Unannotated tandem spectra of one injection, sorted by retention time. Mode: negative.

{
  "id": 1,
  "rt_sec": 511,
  "peak_list": {"302.73": 66, "321.80": 22, "353.40": 17, "358.68": 100, "378.71": 7, "405.18": 29, "409.11": 46, "418.88": 29, "439.86": 44, "446.43": 24, "451.50": 5, "481.57": 24, "491.36": 12, "496.00": 10, "513.33": 34, "533.36": 56, "598.60": 15, "632.00": 20, "645.50": 5, "730.60": 15, "806.33": 20, "969.71": 7}
}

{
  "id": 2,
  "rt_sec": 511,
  "peak_list": {"313.80": 20, "318.69": 34, "322.50": 17, "338.67": 44, "346.00": 20, "358.68": 27, "362.50": 5, "379.29": 24, "384.12": 39, "398.45": 20, "406.40": 17, "420.75": 22, "427.20": 100, "465.31": 34, "470.24": 17, "520.25": 37, "534.50": 5, "779.00": 37}
}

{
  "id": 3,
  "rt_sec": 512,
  "peak_list": {"355.29": 13, "359.12": 13, "366.06": 98, "399.06": 82, "419.20": 9, "426.83": 100, "435.11": 42, "444.50": 62, "465.71": 7, "495.67": 11, "533.00": 20, "555.71": 7, "590.43": 22, "718.00": 27, "779.15": 11, "806.43": 29}
}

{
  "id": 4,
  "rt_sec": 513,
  "peak_list": {"302.33": 22, "314.29": 5, "319.33": 42, "322.00": 5, "340.00": 6, "358.36": 100, "379.00": 18, "383.17": 14, "397.92": 45, "405.90": 28, "418.71": 5, "427.08": 55, "456.00": 14, "464.71": 5, "518.29": 5, "528.00": 28, "682.25": 23, "778.73": 40, "805.86": 18}
}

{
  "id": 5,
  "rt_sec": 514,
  "peak_list": {"314.40": 28, "318.50": 14, "339.19": 23, "354.78": 16, "359.09": 70, "385.00": 28, "398.00": 19, "409.50": 19, "446.43": 23, "457.12": 33, "462.18": 23, "517.00": 42, "532.71": 7, "599.82": 23, "643.40": 14, "655.40": 14, "691.75": 53, "703.41": 100, "745.20": 63, "779.71": 21}
}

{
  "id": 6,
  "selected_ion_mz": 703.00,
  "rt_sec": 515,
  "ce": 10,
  "peak_list": {"305.07": 13, "362.99": 21, "364.98": 18, "367.02": 13, "375.02": 15, "380.97": 14, "382.89": 17, "410.98": 16, "430.94": 13, "434.97": 19, "438.93": 21, "451.00": 13, "452.94": 24, "454.97": 33, "458.92": 32, "460.93": 17, "468.93": 13, "476.92": 18, "478.96": 25, "480.94": 23, "494.91": 16, "498.93": 23, "518.93": 21, "534.92": 14, "538.91": 27, "542.93": 14, "558.92": 13, "578.94": 20, "582.91": 23, "602.93": 29, "622.84": 21, "638.96": 15, "642.92": 38, "662.89": 30, "682.89": 37, "702.87": 100}
}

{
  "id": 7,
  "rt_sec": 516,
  "peak_list": {"301.32": 11, "314.64": 10, "340.71": 23, "358.95": 100, "380.00": 12, "386.00": 6, "395.00": 8, "402.00": 29, "404.80": 23, "414.00": 4, "418.00": 8, "425.14": 12, "468.00": 4, "471.00": 3, "511.20": 4, "516.00": 8, "532.18": 10, "778.14": 11}
}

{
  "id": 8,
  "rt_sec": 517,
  "peak_list": {"301.71": 11, "314.88": 22, "322.00": 89, "330.00": 33, "366.67": 74, "380.60": 22, "385.65": 70, "392.00": 44, "399.76": 26, "405.70": 100, "418.29": 11, "427.50": 44, "436.00": 81, "444.00": 15, "447.38": 74, "470.75": 56, "483.64": 74, "805.58": 33}
}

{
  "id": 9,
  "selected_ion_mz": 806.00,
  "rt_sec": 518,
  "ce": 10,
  "peak_list": {"302.97": 32, "308.96": 32, "357.99": 27, "367.91": 17, "370.00": 17, "370.95": 21, "387.99": 27, "407.96": 23, "410.88": 17, "419.96": 18, "428.95": 27, "445.90": 20, "449.01": 23, "466.91": 18, "468.88": 39, "481.95": 22, "509.95": 29, "517.89": 21, "522.03": 22, "558.03": 25, "559.91": 22, "581.90": 39, "595.91": 25, "601.86": 30, "619.86": 25, "625.86": 21, "645.86": 19, "665.84": 18, "685.85": 22, "705.88": 21, "725.85": 27, "745.80": 30, "746.32": 31, "785.81": 36, "787.81": 18, "805.89": 100}
}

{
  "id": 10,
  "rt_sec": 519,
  "peak_list": {"322.24": 47, "339.80": 100, "358.60": 75, "383.36": 32, "392.00": 63, "397.00": 3, "412.17": 17, "419.14": 20, "453.00": 7, "456.15": 8, "492.43": 17, "533.31": 24, "573.29": 5, "804.80": 14}
}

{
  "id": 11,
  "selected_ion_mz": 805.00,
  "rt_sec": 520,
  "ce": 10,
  "peak_list": {"319.03": 51, "324.94": 24, "370.94": 23, "395.03": 20, "408.92": 20, "410.94": 38, "438.95": 42, "440.92": 58, "452.90": 43, "488.90": 48, "500.94": 42, "502.83": 67, "504.92": 20, "523.35": 30, "532.99": 54, "538.90": 48, "552.94": 34, "557.00": 41, "560.91": 47, "564.84": 22, "580.87": 33, "584.89": 32, "598.90": 35, "600.95": 22, "619.16": 20, "620.87": 23, "644.98": 33, "658.85": 23, "660.86": 29, "681.06": 24, "704.86": 22, "725.00": 38, "744.81": 38, "784.87": 41, "804.88": 100, "805.24": 38}
}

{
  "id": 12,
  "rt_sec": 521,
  "peak_list": {"320.00": 36, "340.50": 9, "355.40": 8, "362.71": 4, "368.00": 16, "379.00": 9, "386.41": 100, "398.67": 9, "403.50": 14, "414.50": 5, "418.33": 10, "422.91": 10, "433.50": 5, "450.00": 13, "468.79": 23, "473.86": 22, "482.71": 4, "556.00": 23, "561.82": 13, "718.00": 10, "779.11": 19, "882.29": 8}
}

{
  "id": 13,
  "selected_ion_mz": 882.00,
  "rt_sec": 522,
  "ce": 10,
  "peak_list": {"143.06": 68, "153.14": 18, "303.23": 18, "316.13": 27, "321.08": 14, "328.97": 41, "340.00": 48, "343.04": 23, "346.99": 18, "353.00": 41, "357.95": 48, "410.89": 18, "420.83": 23, "421.92": 14, "461.87": 27, "484.88": 32, "499.95": 34, "535.94": 43, "564.83": 77, "571.87": 23, "573.86": 16, "575.89": 18, "595.90": 30, "615.99": 23, "626.47": 27, "671.86": 25, "675.97": 45, "697.81": 36, "715.79": 34, "717.82": 27, "737.91": 41, "743.90": 41, "761.95": 75, "841.76": 50, "861.73": 100, "881.85": 52}
}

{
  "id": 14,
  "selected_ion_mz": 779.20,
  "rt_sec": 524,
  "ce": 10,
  "peak_list": {"256.24": 20, "332.97": 22, "338.95": 18, "357.03": 23, "378.99": 40, "383.10": 24, "397.01": 21, "402.92": 26, "423.00": 32, "440.90": 30, "474.90": 28, "482.84": 30, "486.94": 18, "494.98": 21, "508.88": 33, "514.92": 19, "534.91": 52, "546.80": 21, "554.90": 37, "564.92": 36, "566.92": 27, "574.89": 45, "594.90": 44, "598.91": 34, "612.90": 21, "614.85": 32, "618.93": 19, "652.90": 31, "698.79": 23, "718.86": 24, "734.80": 20, "738.95": 54, "742.99": 25, "758.90": 21, "760.92": 22, "778.83": 100}
}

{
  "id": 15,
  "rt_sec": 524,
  "peak_list": {"319.80": 26, "324.00": 23, "340.00": 11, "362.60": 17, "385.00": 63, "404.00": 37, "448.67": 100, "464.00": 11, "478.60": 17, "551.43": 29, "594.60": 17, "663.50": 11, "724.60": 17, "741.00": 51, "778.29": 26, "805.56": 17}
}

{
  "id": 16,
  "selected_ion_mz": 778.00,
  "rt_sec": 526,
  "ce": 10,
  "peak_list": {"255.22": 12, "298.98": 38, "304.96": 11, "307.08": 14, "314.90": 12, "341.00": 18, "390.99": 40, "434.05": 26, "438.02": 12, "438.86": 17, "452.85": 15, "457.95": 22, "460.87": 18, "474.02": 18, "476.95": 18, "478.84": 12, "480.25": 15, "480.94": 17, "483.96": 21, "527.89": 18, "533.92": 22, "545.96": 16, "549.88": 15, "565.90": 12, "593.96": 29, "605.85": 12, "649.83": 12, "653.89": 13, "657.81": 35, "697.84": 18, "715.25": 32, "718.41": 48, "737.84": 37, "757.83": 25, "759.84": 29, "777.95": 100}
}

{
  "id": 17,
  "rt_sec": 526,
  "peak_list": {"302.88": 30, "322.00": 51, "340.18": 19, "359.04": 100, "367.40": 13, "373.50": 13, "385.50": 49, "401.28": 98, "409.20": 9, "420.00": 32, "446.00": 21, "456.00": 89, "467.40": 13, "487.57": 21, "491.17": 57, "592.29": 21, "645.60": 13, "656.00": 38, "779.00": 26, "795.00": 9, "805.50": 89, "910.50": 4}
}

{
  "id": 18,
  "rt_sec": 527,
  "peak_list": {"302.91": 41, "314.40": 13, "322.50": 17, "339.90": 22, "342.00": 8, "358.66": 100, "398.64": 8, "423.33": 75, "491.71": 5, "630.75": 13, "783.00": 13}
}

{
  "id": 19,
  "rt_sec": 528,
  "peak_list": {"302.71": 8, "326.00": 24, "334.29": 8, "340.10": 49, "360.38": 35, "366.07": 100, "375.40": 16, "399.70": 41, "406.60": 16, "418.50": 27, "448.70": 41, "462.29": 8, "476.50": 5, "487.50": 43, "591.00": 22, "600.71": 16, "636.00": 41, "727.64": 46, "732.50": 5, "743.36": 62, "770.60": 16, "805.50": 5}
}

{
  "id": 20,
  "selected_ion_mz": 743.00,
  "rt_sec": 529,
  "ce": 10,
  "peak_list": {"309.04": 18, "318.99": 41, "339.01": 20, "364.91": 17, "398.95": 29, "430.05": 24, "438.96": 23, "440.99": 25, "450.89": 39, "466.95": 26, "478.94": 32, "479.34": 18, "490.88": 30, "498.90": 25, "502.89": 25, "512.86": 18, "515.06": 20, "516.99": 30, "518.96": 33, "530.85": 21, "538.88": 80, "542.90": 25, "554.83": 20, "558.86": 48, "578.95": 35, "582.87": 18, "616.91": 21, "622.86": 53, "642.96": 31, "662.89": 34, "682.98": 42, "702.84": 49, "722.93": 62, "725.00": 20, "742.91": 100, "743.29": 23}
}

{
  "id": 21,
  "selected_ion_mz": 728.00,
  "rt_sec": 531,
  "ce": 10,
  "peak_list": {"301.10": 43, "329.04": 15, "342.09": 30, "361.98": 16, "371.02": 19, "372.03": 15, "390.90": 29, "397.07": 14, "410.94": 29, "412.12": 13, "430.94": 24, "443.94": 18, "450.94": 14, "459.90": 15, "463.90": 21, "475.92": 13, "497.96": 12, "503.86": 18, "520.18": 20, "523.87": 14, "527.91": 22, "539.91": 15, "547.89": 15, "559.94": 19, "561.96": 25, "563.90": 32, "579.95": 32, "583.88": 18, "587.92": 38, "627.91": 29, "647.88": 12, "667.92": 28, "687.86": 38, "707.86": 23, "727.89": 100, "728.28": 18}
}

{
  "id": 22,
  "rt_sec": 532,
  "peak_list": {"302.00": 15, "319.18": 34, "344.00": 10, "349.60": 15, "359.05": 37, "362.79": 44, "372.14": 63, "386.00": 20, "403.88": 100, "428.50": 5, "439.40": 15, "458.40": 15, "628.75": 20, "777.75": 39, "947.00": 20}
}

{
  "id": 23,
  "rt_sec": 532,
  "peak_list": {"320.00": 62, "341.00": 49, "352.00": 100, "358.79": 87, "370.00": 10, "386.71": 15, "399.31": 36, "405.00": 69, "418.95": 36, "445.60": 15, "455.29": 8, "464.43": 26, "486.69": 36, "504.60": 15, "510.00": 31, "776.76": 44, "804.00": 23}
}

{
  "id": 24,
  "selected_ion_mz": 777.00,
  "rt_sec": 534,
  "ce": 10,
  "peak_list": {"298.94": 34, "315.02": 18, "328.90": 30, "352.96": 20, "367.04": 22, "388.92": 17, "411.06": 25, "412.96": 21, "418.95": 17, "430.95": 20, "474.90": 32, "497.00": 17, "508.97": 23, "513.00": 21, "520.93": 17, "526.81": 18, "532.98": 23, "537.00": 17, "552.87": 29, "566.99": 21, "572.83": 23, "592.86": 25, "594.86": 30, "609.05": 21, "616.84": 26, "632.85": 34, "636.82": 30, "656.92": 34, "676.90": 17, "696.88": 32, "714.29": 32, "716.75": 31, "717.01": 16, "736.87": 25, "756.84": 49, "776.88": 100}
}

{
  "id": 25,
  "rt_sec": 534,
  "peak_list": {"315.00": 39, "323.40": 11, "341.00": 72, "348.00": 15, "358.88": 100, "370.36": 33, "379.18": 44, "386.40": 31, "396.57": 16, "406.50": 26, "420.25": 15, "474.00": 15, "532.00": 30, "541.71": 5, "549.40": 10, "573.69": 57, "598.00": 13, "744.12": 10, "778.80": 7}
}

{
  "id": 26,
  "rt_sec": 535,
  "peak_list": {"303.00": 47, "315.00": 19, "321.60": 38, "340.29": 57, "359.04": 100, "383.75": 10, "399.38": 19, "420.18": 66, "427.00": 5, "441.80": 21, "481.25": 10, "568.88": 17, "580.00": 13, "716.12": 18, "731.50": 5, "778.29": 4, "805.42": 22, "910.20": 10}
}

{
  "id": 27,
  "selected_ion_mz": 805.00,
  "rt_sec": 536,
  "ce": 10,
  "peak_list": {"341.10": 51, "349.05": 29, "363.05": 22, "364.89": 45, "369.03": 25, "371.02": 29, "376.98": 71, "390.98": 22, "396.97": 28, "420.92": 23, "440.95": 53, "446.89": 20, "466.83": 40, "481.87": 22, "489.00": 31, "492.88": 40, "496.90": 70, "500.97": 46, "510.85": 25, "512.85": 22, "516.96": 33, "522.85": 22, "530.99": 30, "538.87": 35, "540.93": 54, "560.92": 61, "580.88": 31, "600.89": 100, "620.83": 40, "640.88": 37, "744.45": 33, "744.92": 34, "745.43": 23, "764.89": 24, "784.90": 27, "804.95": 76}
}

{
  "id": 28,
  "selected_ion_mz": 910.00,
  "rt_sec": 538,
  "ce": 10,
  "peak_list": {"170.95": 34, "298.93": 51, "307.21": 94, "334.98": 29, "336.99": 51, "357.04": 46, "373.99": 31, "394.02": 40, "408.85": 26, "420.86": 31, "431.00": 26, "463.00": 34, "483.14": 29, "501.85": 86, "511.05": 26, "513.80": 34, "515.91": 66, "517.92": 37, "530.04": 29, "540.05": 34, "573.92": 91, "576.86": 40, "579.85": 34, "581.94": 26, "605.96": 46, "633.91": 40, "665.92": 80, "689.81": 34, "691.85": 51, "724.00": 51, "763.90": 69, "765.91": 29, "789.94": 43, "909.79": 57, "909.99": 86, "910.39": 100}
}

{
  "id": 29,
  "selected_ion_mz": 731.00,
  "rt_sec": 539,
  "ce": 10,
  "peak_list": {"327.10": 16, "356.04": 13, "374.15": 14, "402.95": 15, "414.91": 16, "416.94": 12, "422.95": 12, "430.95": 12, "432.91": 17, "434.90": 14, "440.94": 29, "448.96": 12, "454.89": 13, "462.92": 22, "466.95": 17, "468.90": 13, "474.96": 12, "476.91": 14, "478.92": 26, "480.91": 12, "486.99": 21, "502.89": 20, "504.91": 15, "508.92": 22, "526.89": 43, "546.89": 22, "554.95": 14, "566.93": 15, "586.92": 14, "606.90": 14, "646.91": 14, "650.91": 37, "670.88": 26, "690.96": 26, "710.85": 37, "730.86": 100}
}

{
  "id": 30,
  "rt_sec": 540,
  "peak_list": {"302.12": 5, "321.19": 21, "334.50": 3, "339.73": 15, "358.92": 100, "375.00": 7, "382.60": 10, "388.82": 8, "395.38": 18, "437.38": 8, "482.11": 16, "499.50": 34, "535.85": 4, "567.00": 20, "581.60": 5, "709.64": 4, "745.11": 12, "778.29": 8, "911.85": 4}
}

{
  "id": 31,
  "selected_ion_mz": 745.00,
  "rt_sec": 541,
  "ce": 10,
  "peak_list": {"320.99": 40, "361.05": 26, "362.91": 19, "373.05": 23, "387.09": 29, "389.01": 18, "392.89": 22, "414.96": 24, "442.95": 26, "444.89": 26, "448.98": 36, "456.93": 33, "479.00": 25, "480.91": 31, "488.93": 19, "498.96": 23, "513.01": 25, "519.00": 36, "520.94": 43, "538.86": 39, "541.00": 49, "550.08": 19, "551.08": 41, "560.90": 55, "564.89": 20, "580.91": 40, "584.86": 29, "600.88": 33, "624.85": 28, "636.90": 26, "644.87": 49, "664.89": 50, "684.94": 44, "704.86": 34, "724.83": 50, "744.87": 100}
}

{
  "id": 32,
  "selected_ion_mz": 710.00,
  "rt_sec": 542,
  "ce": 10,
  "peak_list": {"306.02": 20, "334.95": 19, "352.99": 23, "367.02": 16, "373.04": 24, "377.01": 18, "386.05": 23, "389.93": 20, "392.95": 17, "403.94": 18, "441.90": 16, "445.88": 31, "451.91": 20, "457.89": 21, "463.90": 28, "465.95": 40, "474.85": 24, "479.99": 19, "480.89": 23, "482.01": 21, "485.94": 17, "493.94": 20, "504.08": 27, "525.86": 25, "547.97": 19, "549.92": 22, "565.94": 25, "579.90": 29, "589.94": 32, "609.85": 47, "630.10": 16, "645.95": 21, "649.91": 32, "669.83": 31, "689.90": 50, "709.84": 100}
}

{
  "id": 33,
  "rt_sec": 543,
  "peak_list": {"319.67": 10, "324.75": 16, "338.69": 41, "351.29": 57, "359.09": 100, "362.43": 6, "379.00": 49, "398.18": 27, "420.33": 24, "462.29": 6, "528.36": 10, "532.50": 4, "720.67": 51, "750.29": 6, "778.24": 14, "805.60": 39, "955.00": 8, "969.20": 8}
}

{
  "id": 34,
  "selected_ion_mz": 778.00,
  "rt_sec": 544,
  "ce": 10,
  "peak_list": {"255.23": 11, "312.19": 6, "394.06": 4, "397.96": 9, "406.00": 8, "458.83": 5, "464.94": 5, "473.95": 5, "479.92": 5, "480.15": 10, "504.00": 6, "507.12": 6, "530.00": 4, "532.85": 4, "545.85": 4, "677.87": 3, "697.91": 3, "715.22": 100, "715.70": 10, "715.99": 4, "777.92": 8}
}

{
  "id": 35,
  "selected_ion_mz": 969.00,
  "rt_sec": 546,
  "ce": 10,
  "peak_list": {"318.95": 26, "321.02": 18, "395.00": 21, "406.93": 30, "425.00": 37, "454.90": 19, "498.90": 21, "506.94": 40, "509.00": 21, "512.88": 30, "524.88": 32, "546.88": 23, "548.91": 26, "549.85": 23, "562.90": 32, "592.90": 32, "604.90": 21, "628.83": 32, "636.96": 28, "642.95": 23, "678.95": 21, "680.87": 30, "684.82": 19, "686.99": 19, "704.85": 30, "728.83": 28, "740.86": 25, "744.96": 26, "784.99": 21, "786.84": 35, "804.89": 26, "828.80": 21, "908.87": 39, "928.89": 21, "948.82": 33, "968.86": 100}
}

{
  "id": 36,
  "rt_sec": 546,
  "peak_list": {"334.00": 21, "339.22": 79, "350.60": 38, "359.00": 100, "362.43": 17, "379.18": 48, "384.14": 88, "398.71": 7, "405.00": 29, "409.75": 36, "426.60": 14, "463.29": 7, "512.50": 29, "529.00": 57, "777.83": 21}
}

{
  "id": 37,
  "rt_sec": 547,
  "peak_list": {"303.33": 42, "336.00": 11, "339.86": 29, "343.90": 47, "358.56": 82, "363.60": 16, "380.43": 53, "391.17": 100, "399.40": 16, "406.86": 32, "438.00": 32, "468.43": 58, "491.85": 13, "496.60": 16, "508.82": 26, "531.88": 16, "543.50": 8, "568.75": 21, "778.00": 63, "916.00": 32}
}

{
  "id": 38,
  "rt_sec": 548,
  "peak_list": {"314.71": 23, "322.64": 19, "334.00": 46, "342.00": 15, "359.09": 100, "367.83": 54, "398.85": 19, "403.80": 35, "420.00": 92, "430.88": 19, "433.60": 46, "441.75": 88, "503.67": 31, "515.15": 19, "539.50": 15, "715.50": 23, "779.73": 31, "789.75": 31, "807.29": 58, "862.36": 19, "911.18": 38}
}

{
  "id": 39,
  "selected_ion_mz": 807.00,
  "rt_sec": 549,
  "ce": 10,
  "peak_list": {"373.01": 35, "414.88": 27, "424.86": 32, "426.92": 29, "456.92": 43, "464.89": 45, "470.95": 26, "475.05": 27, "485.26": 30, "494.99": 25, "498.89": 25, "502.86": 28, "505.01": 31, "512.91": 25, "516.95": 28, "522.90": 56, "538.87": 25, "542.93": 67, "560.85": 33, "564.84": 25, "574.87": 34, "582.88": 30, "598.98": 39, "602.85": 25, "606.90": 36, "623.04": 31, "626.82": 36, "642.92": 39, "666.85": 26, "681.00": 39, "706.90": 37, "726.90": 33, "746.86": 34, "786.80": 46, "787.05": 36, "806.85": 100}
}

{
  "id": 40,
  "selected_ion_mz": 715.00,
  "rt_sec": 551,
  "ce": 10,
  "peak_list": {"315.06": 22, "338.99": 25, "386.93": 18, "397.01": 27, "400.93": 18, "416.95": 28, "419.19": 19, "424.95": 19, "426.95": 18, "430.94": 22, "447.01": 21, "450.90": 41, "467.00": 22, "470.93": 59, "483.05": 18, "488.97": 31, "490.92": 64, "506.90": 28, "508.91": 23, "510.93": 62, "530.90": 53, "546.89": 22, "550.89": 31, "551.11": 35, "554.93": 23, "570.94": 35, "574.89": 22, "594.85": 28, "606.84": 19, "610.91": 18, "614.91": 33, "634.89": 37, "654.93": 35, "674.87": 39, "714.87": 100, "715.22": 96}
}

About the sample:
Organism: Mus musculus
MS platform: ABI Sciex 5500 QTrap
Sample: time: embryonic day 18.5; method: precursor scan 255, negative mode, C18; material: embryonic eye lens; genotype: wild type; chromatography: Reversed phase; Thermo Accucore C18 (100 x 4.6mm, 2um); sample source: Eye lens tissue
Title: Deficiency in glutathione peroxidase 4 (GPX4) results in abnormal lens development and newborn cataract
